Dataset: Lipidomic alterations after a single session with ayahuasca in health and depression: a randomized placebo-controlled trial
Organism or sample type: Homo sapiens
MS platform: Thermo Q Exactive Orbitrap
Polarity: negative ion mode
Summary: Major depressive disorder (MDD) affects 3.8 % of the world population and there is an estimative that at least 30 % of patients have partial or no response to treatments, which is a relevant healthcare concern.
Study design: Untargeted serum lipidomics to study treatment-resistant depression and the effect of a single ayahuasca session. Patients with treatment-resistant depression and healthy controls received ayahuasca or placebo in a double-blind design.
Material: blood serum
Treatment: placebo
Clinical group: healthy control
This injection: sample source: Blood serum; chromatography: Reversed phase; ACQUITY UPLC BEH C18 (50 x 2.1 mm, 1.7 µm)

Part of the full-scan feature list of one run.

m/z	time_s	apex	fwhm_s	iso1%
315.1812	639	2.1e5	8	-
328.9591	640	2.7e5	13	-
358.9620	640	2.5e5	14	-
334.9930	641	3.5e5	55	-
703.6610	641	3.3e5	4	-
316.9245	641	3.0e5	33	-
478.9340	642	4.5e5	43	-
334.9385	642	3.5e5	28	-
141.0616	642	2.5e5	52	-
572.8227	642	2.3e5	14	-
359.2078	642	1.7e5	9	-
572.8767	642	3.7e5	22	-
567.3784	642	3.0e5	18	-
403.1968	642	2.6e5	11	-
726.2848	642	2.5e5	3	-
556.8571	643	3.6e5	10	-
472.9172	643	3.5e5	14	-
437.0257	643	3.0e5	4	-
484.3126	643	3.0e5	23	-
101.0608	643	2.6e5	8	-
203.9827	643	2.5e5	25	-
418.9549	643	2.4e5	9	-
253.2174	643	2.1e5	5	-
558.9853	643	1.9e5	10	-
297.0081	644	3.6e5	52	-
483.0015	644	2.8e5	17	-
440.9496	644	2.7e5	43	-
126.9872	644	2.5e5	10	-
418.9676	644	4.5e5	29	-
300.0809	644	4.0e5	47	-
874.3045	644	2.8e5	21	-
301.0778	644	2.8e5	21	-
456.9348	644	2.6e5	31	-
671.5776	644	2.4e5	7	-
254.9069	644	2.4e5	5	-
202.0294	645	3.6e5	13	-
819.5951	645	2.7e5	19	-
489.2706	645	1.9e5	4	-
677.5360	646	4.6e5	4	-
875.3018	646	3.8e5	21	53
355.0107	646	3.7e5	75	-
543.3202	646	2.5e5	11	-
174.9925	646	2.4e5	12	-
168.9142	646	2.3e5	7	-
303.1452	646	1.9e5	4	-
749.7028	647	4.2e5	4	-
549.5254	647	3.7e5	34	-
196.9943	647	3.7e5	54	-
651.2467	647	2.7e5	12	-
216.9181	647	2.6e5	53	-
309.2048	647	2.4e5	4	-
140.9724	647	2.2e5	16	-
151.0400	647	2.1e5	7	-
317.0187	647	2.0e5	11	-
487.2906	647	2.6e5	27	-
351.2517	647	2.6e5	5	-
285.2074	647	2.4e5	6	-
496.8904	648	3.9e5	33	-
839.3259	648	3.0e5	20	-
500.9162	649	4.0e5	9	-
429.2130	649	3.1e5	16	-
255.1238	649	2.4e5	6	-
594.8587	649	1.7e5	3	-
125.0432	649	2.7e5	5	-
202.9970	649	2.5e5	9	-
314.9806	649	2.5e5	14	-
227.1291	649	2.0e5	10	-
510.9184	650	3.1e5	19	-
328.8847	650	3.1e5	23	-
343.1761	651	3.0e5	7	-
556.8570	651	2.8e5	8	-
216.0044	651	2.7e5	19	-
203.9999	651	1.7e5	5	-
627.5208	652	4.3e5	4	-
465.3422	652	3.8e5	4	-
459.3274	652	3.4e5	52	-
192.1395	652	2.8e5	13	-
299.1863	652	2.8e5	11	-
216.9889	652	2.5e5	9	-
389.2898	652	2.1e5	9	-
653.5367	652	4.2e5	4	-
416.9416	652	3.4e5	33	-
328.9590	652	3.2e5	4	-
217.0884	652	2.7e5	44	-
480.3258	652	2.3e5	6	-
418.9546	652	2.1e5	5	-
549.3651	653	3.1e5	21	-
285.2709	653	2.9e5	14	-
572.8765	653	2.5e5	8	-
677.6772	653	2.3e5	7	-
239.1285	653	2.2e5	10	-
469.3118	653	2.1e5	8	-
473.2393	653	2.0e5	7	-
285.0262	654	3.2e5	46	-
178.1238	654	3.0e5	6	-
141.0114	654	4.6e5	23	-
605.4623	654	3.6e5	12	-
394.9805	654	3.4e5	4	-
517.3017	654	2.6e5	5	-
759.4034	655	3.2e5	20	-
